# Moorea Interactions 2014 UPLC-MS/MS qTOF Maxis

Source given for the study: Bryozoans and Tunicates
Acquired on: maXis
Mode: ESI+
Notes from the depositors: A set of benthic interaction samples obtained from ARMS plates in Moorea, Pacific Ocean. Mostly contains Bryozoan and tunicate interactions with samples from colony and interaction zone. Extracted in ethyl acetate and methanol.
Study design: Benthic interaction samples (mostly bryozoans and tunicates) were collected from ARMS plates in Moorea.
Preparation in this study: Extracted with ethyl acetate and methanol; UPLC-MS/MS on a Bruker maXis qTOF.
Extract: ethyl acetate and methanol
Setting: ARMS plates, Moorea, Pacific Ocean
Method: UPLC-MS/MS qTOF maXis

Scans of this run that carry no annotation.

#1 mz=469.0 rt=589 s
strong (>30%): 116.0 123.0 149.0 171.6 172.0 188.9 231.0 277.1 329.0 330.0 336.0 401.1 425.1 433.2 460.9 466.0 466.2 467.0 469.1 469.1
medium (5-30%): 171.8 195.0 219.0 223.0 237.0 349.4 467.0 467.1

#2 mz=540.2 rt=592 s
strong (>30%): 256.1 283.1 311.1 540.2
medium (5-30%): 111.1 172.0 208.6 242.0 256.9 257.1 257.1 272.2 274.1 283.0 283.2 284.1 285.1 286.1 301.6 308.1 312.1 325.0 393.0 417.1 445.1 469.0 516.5 537.1

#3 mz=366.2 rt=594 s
strong (>30%): 81.0 97.0 100.0 100.1 107.0 109.0 112.8 121.0 123.0 125.0 125.0 139.0 163.0 186.0 212.1 223.0 233.0 233.1 253.0 256.9 300.9 324.1 364.0 364.1 366.2
medium (5-30%): 111.2 167.7 322.2

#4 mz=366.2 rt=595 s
strong (>30%): 100.0 114.0 121.0 131.0 158.9 159.9 181.0 235.0 237.0 247.1 276.0 276.9 294.0 304.0 308.0 309.9 364.0 366.0
medium (5-30%): 124.1 287.7 289.1 303.0 305.0 307.0 308.0 366.2

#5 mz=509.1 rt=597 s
strong (>30%): 469.1 509.1
medium (5-30%): 46.4 55.2 150.0 155.0 163.0 186.8 189.1 211.0 219.0 221.1 270.8 277.0 329.0 330.0 353.0 365.6 397.0 421.0 467.1 468.1 470.1 480.2 506.0 506.1 507.0 507.0

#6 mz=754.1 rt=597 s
strong (>30%): 184.0 226.8 257.1 274.1 275.1 396.1
medium (5-30%): 60.9 109.0 118.4 155.4 171.0 238.7 258.1 300.1 305.0 360.1 469.1 498.1 558.2 573.2 611.2 612.2 687.0 736.2 751.0 752.1 754.1 754.2

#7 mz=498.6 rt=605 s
strong (>30%): 74.1 151.1 158.9 226.8
medium (5-30%): 57.2 63.3 68.4 100.5 116.0 157.4 158.8 158.8 159.9 209.0 243.0 254.1 262.0 307.0 309.0 311.1 366.6 370.9 401.0 427.1 443.1 465.1 496.1 499.0

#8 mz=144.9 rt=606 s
strong (>30%): 103.9 105.9 115.0 121.9 123.9 131.0 133.9 133.9
medium (5-30%): 91.7 131.9 132.0

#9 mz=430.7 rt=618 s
strong (>30%): 90.9 106.0 124.9 158.5 158.9 187.5 190.9 226.8 255.0 275.0 295.0 310.9 311.1 343.0 345.0 345.1 371.9 375.1 428.9 431.0 431.0
medium (5-30%): 103.7 116.0 210.0 231.9 317.5 345.1 429.1

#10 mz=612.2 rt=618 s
strong (>30%): 612.2
medium (5-30%): 73.4 84.7 130.1 135.0 137.0 226.8 284.1 284.1 300.1 311.1 311.2 312.1 328.1 374.1 430.6 434.6 455.4 527.2 541.0 543.2 556.4 576.1 609.0 610.7 612.0 612.1 612.4

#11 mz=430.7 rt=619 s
strong (>30%): 158.9 429.0
medium (5-30%): 90.9 123.0 149.0 150.0 162.0 176.9 226.8 240.9 255.1 279.1 291.0 291.0 305.0 318.9 323.0 341.0 348.1 368.8 373.0 375.0 428.1 429.0 429.1 430.9 431.0 431.0

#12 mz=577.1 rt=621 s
strong (>30%): 577.1
medium (5-30%): 122.0 127.0 135.0 165.0 195.9 213.8 225.5 226.8 236.0 271.3 289.0 335.0 453.0 464.0 488.1 494.4 503.5 515.1 534.9 543.0 551.4 573.9 575.1 576.9 577.0 577.2 577.3

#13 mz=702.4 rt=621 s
strong (>30%): 184.0 226.8 294.8 362.7 702.1
medium (5-30%): 48.3 64.2 96.7 105.3 121.0 135.0 193.0 205.5 224.8 241.0 306.9 307.0 312.1 323.1 324.1 378.0 523.5 561.2 573.8 674.9 700.1 702.1 702.2

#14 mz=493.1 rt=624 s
strong (>30%): 381.0 382.0 493.1
medium (5-30%): 71.4 137.0 154.0 158.9 199.3 236.0 265.0 269.0 270.0 271.9 273.4 299.4 325.0 356.9 381.1 382.1 383.0 397.3 426.1 432.5 462.0 490.5 491.0 491.1 493.0

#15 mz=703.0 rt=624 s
strong (>30%): 184.0 226.8 703.0
medium (5-30%): 86.2 129.0 158.9 184.0 185.0 207.0 244.8 262.7 263.0 323.1 324.1 337.1 362.7 430.7 449.0 458.1 541.5 561.2 633.1 637.0 647.0 700.6 701.0 701.1 703.1

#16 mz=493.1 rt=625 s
strong (>30%): 381.0 382.0 493.1
medium (5-30%): 123.0 135.0 138.9 162.8 193.0 195.3 223.0 269.0 270.0 280.4 282.9 287.6 315.0 316.3 325.4 380.9 381.1 383.1 424.9 430.9 444.1 491.0 491.1 493.0 493.2

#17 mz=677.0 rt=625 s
strong (>30%): 131.1 155.0 157.0 157.0 165.0 177.0 193.0 216.8 219.0 221.0 223.0 224.9 264.0 273.0 311.1 312.1 337.0 392.0 581.2 602.2 641.0 673.2 674.1 674.1 675.1 677.0 677.1 677.2

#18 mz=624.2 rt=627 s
strong (>30%): 226.8 311.1 340.2 621.0 624.2
medium (5-30%): 111.1 173.0 194.0 231.0 237.0 311.2 312.1 312.1 341.2 487.5 527.1 553.1 557.2 558.1 580.3 583.1 589.5 620.5 622.0 622.1 622.3 624.3 624.3

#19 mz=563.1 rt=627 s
strong (>30%): 226.8 563.1
medium (5-30%): 69.8 113.2 153.0 158.9 162.2 242.8 277.0 284.2 294.0 351.0 352.8 391.0 451.0 452.0 452.1 486.3 490.9 526.0 529.2 546.2 559.2 561.0 561.1 561.6 563.0 563.0

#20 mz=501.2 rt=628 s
strong (>30%): 158.9 226.8 501.2
medium (5-30%): 47.2 150.3 162.9 163.0 210.8 218.2 227.8 304.6 309.0 319.0 403.1 438.0 441.1 441.7 449.0 463.1 469.1 494.8 499.1 499.2 499.2 501.0 501.1 501.1 501.2

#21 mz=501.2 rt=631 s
strong (>30%): 158.9 226.8 501.2
medium (5-30%): 50.0 99.0 151.0 160.9 163.0 165.2 251.0 294.8 298.7 315.1 337.4 363.1 390.3 415.1 435.0 437.0 445.1 457.0 459.8 462.9 498.0 499.0 499.1 499.2 501.0

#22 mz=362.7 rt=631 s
strong (>30%): 139.0 158.9 159.9 217.0 226.5 226.8 227.8 228.8 232.9 239.0 263.0 304.9 360.0 361.0 361.0
medium (5-30%): 45.9 56.7 90.9 137.0 168.9 193.0 203.0 241.5 250.0 303.0 305.0 360.9 363.0

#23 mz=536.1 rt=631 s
strong (>30%): 92.2 93.0 93.4 105.0 107.0 119.0 120.0 144.0 159.5 171.0 183.0 185.0 187.0 195.0 199.0 209.0 238.9 241.1 248.8 249.0 255.0 268.1 311.1 351.1 398.9 433.0 444.1 495.0

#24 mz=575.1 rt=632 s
strong (>30%): 575.1
medium (5-30%): 53.7 158.9 226.8 253.0 463.0 464.0 573.1 573.1 575.0 575.2
weak (<5%): 135.0 140.0 164.9 165.0 193.1 208.1 230.0 295.0 299.9 302.0 333.0 398.1 405.0 518.1 542.0 570.6 571.3

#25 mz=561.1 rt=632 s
strong (>30%): 449.0 558.2 561.1
medium (5-30%): 57.8 134.9 145.0 155.9 159.4 179.0 218.8 225.7 233.0 235.0 247.1 277.0 291.0 337.0 418.1 424.8 450.0 473.1 493.1 527.6 557.1 559.1 559.2 561.0 561.2

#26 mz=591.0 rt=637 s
strong (>30%): 99.6 167.0 283.0 283.1 312.1 338.1 529.1 588.2 589.1 591.0
medium (5-30%): 95.0 113.0 139.0 148.1 214.1 217.0 218.5 221.0 226.8 265.0 267.0 305.0 347.1 525.0 530.1 531.1 588.1 591.1

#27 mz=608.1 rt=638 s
strong (>30%): 283.1 608.1
medium (5-30%): 196.0 200.8 215.9 226.8 251.0 305.1 342.1 356.2 450.0 489.0 502.2 537.0 550.2 554.3 562.2 564.2 564.9 565.1 591.4 594.2 599.1 605.2 605.2 606.0 606.2 608.0

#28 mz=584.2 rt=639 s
strong (>30%): 283.1 311.1
medium (5-30%): 127.9 149.0 150.3 162.0 170.6 184.7 205.2 270.3 284.1 311.2 312.1 313.1 316.1 462.9 474.0 570.2 582.0 584.2
weak (<5%): 174.9 235.0 249.0 254.2 255.1 349.1 360.1 527.2

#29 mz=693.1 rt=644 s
strong (>30%): 691.1 693.1
medium (5-30%): 139.0 158.9 163.9 184.0 185.4 207.0 216.8 219.1 221.1 259.0 280.5 293.1 308.1 311.1 357.0 380.1 394.0 453.1 477.9 538.3 688.9 689.2 690.1 690.2 691.0 693.2

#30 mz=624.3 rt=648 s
strong (>30%): 226.8 311.1 339.1 621.1 622.2 624.2 624.3
medium (5-30%): 45.1 127.0 136.7 153.0 212.9 216.8 220.0 249.6 270.8 276.0 283.1 283.1 342.1 362.7 397.0 465.9 568.0 594.5 608.2 620.3 622.1

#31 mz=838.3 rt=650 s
strong (>30%): 226.8 362.7 430.7 498.6 566.5 568.5 634.5 702.4 834.1
medium (5-30%): 158.9 228.8 256.8 270.8 292.1 324.9 326.0 330.9 363.0 498.1 638.4 652.1 656.7 766.0 768.1 835.0 835.2 838.1 838.3

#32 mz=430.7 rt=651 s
strong (>30%): 90.9 91.9 122.0 127.0 133.8 158.9 160.9 208.9 226.8 247.0 337.1 373.0 429.0 429.1
medium (5-30%): 181.0 184.9 214.9 235.0 251.9 271.0 330.1 359.0 362.8 373.0 429.0 429.0 430.9 431.0

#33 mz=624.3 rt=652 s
strong (>30%): 311.1 340.1 621.0 621.2 622.2 624.3
medium (5-30%): 77.6 172.9 177.1 179.1 216.8 217.0 229.9 283.1 284.7 312.1 313.1 320.1 335.0 336.7 341.1 390.6 422.9 538.3 562.9 567.1 575.7 604.2

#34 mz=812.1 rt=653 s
strong (>30%): 107.0 146.9 158.9 184.0 196.0 215.2 241.6 265.8 278.9 296.9 455.0 554.1 562.9 610.1 632.2 640.9 648.1 694.1 732.1 745.0 749.0 788.1 808.1 809.1 809.2 809.3 812.1 812.3

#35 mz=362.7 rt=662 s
strong (>30%): 158.9 226.8 226.8 361.0 361.1
medium (5-30%): 54.0 66.0 114.0 144.2 149.0 152.9 179.0 179.0 184.0 207.0 232.9 242.5 274.1 276.2 300.2 305.0 307.0 360.0 360.9 361.0 363.0 363.0 363.1

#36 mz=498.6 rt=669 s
strong (>30%): 158.9 226.8
medium (5-30%): 53.3 87.5 114.3 123.0 127.5 158.9 159.9 211.0 237.0 246.0 265.0 293.5 327.9 408.0 429.1 431.0 495.0 495.0 495.6 496.0 496.0 496.1 496.3 496.5 497.0 498.5

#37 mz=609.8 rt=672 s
strong (>30%): 221.0 241.0 283.1 284.8 298.9 354.9 355.9 610.2
medium (5-30%): 134.9 149.0 150.0 201.4 203.5 207.1 212.6 223.0 231.5 240.0 270.8 280.9 329.1 341.0 342.8 418.7 547.0 576.0 587.6 607.0

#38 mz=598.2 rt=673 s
strong (>30%): 226.8 598.2
medium (5-30%): 147.0 153.0 158.9 172.9 179.0 216.8 219.0 238.0 241.9 249.0 256.1 280.7 300.8 329.0 330.1 352.0 370.5 398.9 412.6 420.6 438.5 528.4 534.5 595.1 595.1 596.0

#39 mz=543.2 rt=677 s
strong (>30%): 134.9 543.2
medium (5-30%): 64.5 81.7 122.0 123.0 158.9 192.3 200.8 220.9 226.8 233.0 256.1 283.1 286.0 298.7 313.0 361.0 389.6 403.0 415.5 430.9 475.1 527.1 541.2 541.2 543.0 543.1

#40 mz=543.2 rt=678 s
strong (>30%): 543.2
medium (5-30%): 156.0 173.0 178.9 189.1 284.1 292.9 302.9 375.1 375.8 376.1 395.1 406.0 478.0 481.0 485.0 487.4 514.3 536.9 540.5 540.9 541.0 541.1 541.2 541.2 541.7 543.0 543.1

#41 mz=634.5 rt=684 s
strong (>30%): 158.9 226.8 227.8 632.0
medium (5-30%): 47.2 105.2 156.9 198.0 215.7 224.7 285.0 290.8 311.1 317.1 327.5 361.1 364.9 405.0 407.1 437.0 473.2 478.0 545.2 631.1 631.2 632.2 632.9 633.0

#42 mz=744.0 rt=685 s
strong (>30%): 77.3 163.9 184.0 193.0 197.1 200.8 217.0 270.8 305.0 445.1 460.9 483.1 483.6 495.8 603.1 615.0 669.2 676.8 683.1 685.0 701.0 702.0 703.0 740.1 740.7 742.0 742.1 744.0

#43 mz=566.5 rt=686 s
strong (>30%): 226.8
medium (5-30%): 58.2 85.9 90.7 114.7 139.0 141.2 153.0 158.9 165.0 181.0 209.2 216.4 218.5 227.8 238.0 277.0 283.1 284.1 284.1 285.1 311.1 312.1 312.2 336.0 362.7 563.0 564.0

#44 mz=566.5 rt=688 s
strong (>30%): 158.9 226.8
medium (5-30%): 53.0 70.6 70.9 75.3 137.1 143.8 152.9 190.3 211.0 216.0 221.0 227.8 261.0 284.1 290.1 294.8 312.1 312.1 333.0 346.9 350.0 475.1 496.6 501.1 505.0 563.0

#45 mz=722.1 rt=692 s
strong (>30%): 359.0 360.0 685.0 686.0
medium (5-30%): 57.4 94.8 109.0 121.0 123.0 131.0 141.9 149.1 169.1 184.0 185.0 214.0 226.8 235.0 242.8 243.8 276.8 364.0 379.7 524.2 576.6 582.1 719.1 720.1

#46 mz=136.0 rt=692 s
strong (>30%): 120.0 121.0
medium (5-30%): 63.3 71.9 87.5 106.0 108.0 122.0 123.0 136.0
weak (<5%): 131.7

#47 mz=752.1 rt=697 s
strong (>30%): 361.1 619.2 686.0 749.1
medium (5-30%): 119.0 131.0 141.0 158.9 184.0 226.8 243.8 267.0 281.1 336.7 362.1 365.0 375.0 376.1 392.1 421.6 430.7 438.1 453.6 549.1 621.2 685.0 696.0 750.1

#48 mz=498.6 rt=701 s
strong (>30%): 158.9 226.8
medium (5-30%): 67.5 112.5 116.5 123.0 156.3 159.1 159.9 160.2 181.0 182.9 216.9 222.7 227.8 289.0 291.4 296.9 298.7 326.9 364.9 431.0 494.9 495.5 496.0 496.0 496.5 497.0

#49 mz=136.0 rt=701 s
strong (>30%): 106.0 121.0 122.0
medium (5-30%): 64.4 66.3 73.9 83.2 99.1 100.8 106.2 107.0 108.0 118.0 120.0 121.0 123.0 134.0 136.0 136.0
weak (<5%): 127.8

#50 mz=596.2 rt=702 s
strong (>30%): 311.1 312.1 596.2
medium (5-30%): 102.0 105.0 126.2 158.9 189.0 221.3 226.5 237.0 238.9 248.1 283.1 295.0 300.8 313.1 330.1 340.1 362.7 417.5 467.1 488.7 529.1 570.3 596.1 596.2 596.3

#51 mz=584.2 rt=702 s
strong (>30%): 283.1 311.1 584.2
medium (5-30%): 123.0 147.0 174.9 214.9 217.0 226.8 242.8 243.8 258.8 270.1 296.9 304.9 305.0 312.1 325.9 339.1 401.1 433.1 498.1 517.0 553.6 564.2 583.9 584.0 584.2
